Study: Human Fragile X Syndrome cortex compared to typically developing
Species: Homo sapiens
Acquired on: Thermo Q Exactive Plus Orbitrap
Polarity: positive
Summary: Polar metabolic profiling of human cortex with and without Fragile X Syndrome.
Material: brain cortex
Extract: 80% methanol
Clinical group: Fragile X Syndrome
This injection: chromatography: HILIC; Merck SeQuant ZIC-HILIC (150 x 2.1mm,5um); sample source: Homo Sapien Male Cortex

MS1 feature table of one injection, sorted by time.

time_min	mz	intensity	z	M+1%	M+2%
1.89	221.117	9.7e4	-	-	-
1.89	131.070	8.8e4	-	-	-
1.89	147.117	8.5e4	-	-	-
1.89	99.081	8.3e4	-	-	-
1.89	336.201	7.9e4	-	-	-
1.92	74.072	3.7e5	-	-	-
1.92	243.185	2.3e5	-	-	-
1.92	139.123	2.1e5	-	-	-
1.92	169.086	1.8e5	-	-	-
1.92	114.128	1.8e5	-	-	-
1.92	158.100	1.5e5	-	-	-
1.92	105.070	1.4e5	-	-	-
1.92	107.086	1.4e5	-	-	-
1.92	75.100	1.3e5	-	-	-
1.92	217.122	1.2e5	-	-	-
1.92	125.060	8.8e4	-	-	-
1.92	94.066	8.6e4	-	-	-
1.92	90.055	8.0e4	-	-	-
1.94	432.280	2.8e5	-	-	-
1.94	316.157	2.5e5	-	-	-
1.94	115.076	2.0e5	-	-	-
1.94	137.096	2.0e5	-	-	-
1.94	328.233	1.6e5	-	-	-
1.94	787.666	1.4e5	-	-	-
1.94	476.306	1.2e5	-	-	-
1.94	223.133	9.9e4	-	-	-
1.94	206.154	9.4e4	-	-	-
1.96	376.189	4.8e5	-	-	-
1.96	267.180	3.7e5	-	-	-
1.96	272.095	3.5e5	-	-	-
1.96	303.173	3.5e5	-	-	-
1.96	202.090	3.3e5	-	-	-
1.96	316.102	2.8e5	-	-	-
1.96	95.086	2.8e5	-	-	-
1.96	198.185	2.8e5	-	-	-
1.96	827.702	2.3e5	-	-	-
1.96	841.716	2.0e5	-	-	-
1.96	254.084	1.8e5	-	-	-
1.96	109.065	1.7e5	-	-	-
1.96	343.295	1.7e5	-	-	-
1.96	334.113	1.7e5	-	-	-
1.96	208.170	1.7e5	-	-	-
1.96	81.070	1.6e5	-	-	-
1.96	311.206	1.4e5	-	-	-
1.96	99.044	1.4e5	-	-	-
1.96	237.170	1.3e5	-	-	-
1.96	93.070	1.3e5	-	-	-
1.96	314.217	1.2e5	-	-	-
1.96	274.274	1.2e5	-	-	-
1.96	175.112	1.1e5	-	-	-
1.96	257.222	1.0e5	-	-	-
1.96	304.248	9.6e4	-	-	-
1.96	510.355	8.0e4	-	-	-
1.96	197.117	7.8e4	-	-	-
1.96	371.227	7.5e4	-	-	-
1.99	305.153	5.5e5	1	22	-
1.99	132.102	4.1e5	-	-	-
1.99	172.112	2.5e5	-	-	-
1.99	180.175	2.4e5	-	-	-
1.99	287.142	1.9e5	-	-	-
1.99	257.132	1.6e5	-	-	-
1.99	174.058	1.4e5	-	-	-
1.99	161.096	1.2e5	-	-	-
1.99	216.196	1.1e5	-	-	-
1.99	163.148	1.1e5	-	-	-
1.99	129.070	8.1e4	-	-	-
2.01	216.105	4.6e5	-	-	-
2.01	223.154	4.1e5	-	-	-
2.01	234.116	3.4e5	-	-	-
2.01	247.111	2.8e5	-	-	-
2.01	193.122	2.0e5	-	-	-
2.01	193.143	2.0e5	-	-	-
2.01	183.102	1.5e5	-	-	-
2.01	214.180	1.2e5	-	-	-
2.01	140.107	1.1e5	-	-	-
2.01	947.523	1.0e5	-	-	-
2.01	117.070	8.8e4	-	-	-
2.04	327.201	5.2e5	-	-	-
2.04	253.164	3.9e5	-	-	-
2.04	582.259	3.5e5	-	-	-
2.04	323.109	2.8e5	-	-	-
2.04	342.238	1.9e5	-	-	-
2.04	187.144	1.7e5	-	-	-
2.04	103.039	1.5e5	-	-	-
2.04	313.176	1.4e5	-	-	-
2.04	151.075	9.1e4	-	-	-
2.04	145.101	7.7e4	-	-	-
2.04	323.016	7.4e4	-	-	-
2.04	177.091	7.2e4	-	-	-
2.06	263.142	5.5e5	-	-	-
2.06	132.011	4.7e5	-	-	-
2.06	490.286	4.4e5	-	-	-
2.06	212.164	4.3e5	-	-	-
2.06	122.027	4.0e5	-	-	-
2.06	209.138	4.0e5	-	-	-
2.06	172.133	3.6e5	-	-	-
2.06	256.100	3.3e5	-	-	-
2.06	118.065	3.1e5	-	-	-
2.06	177.112	2.7e5	-	-	-
2.06	332.152	2.5e5	-	-	-
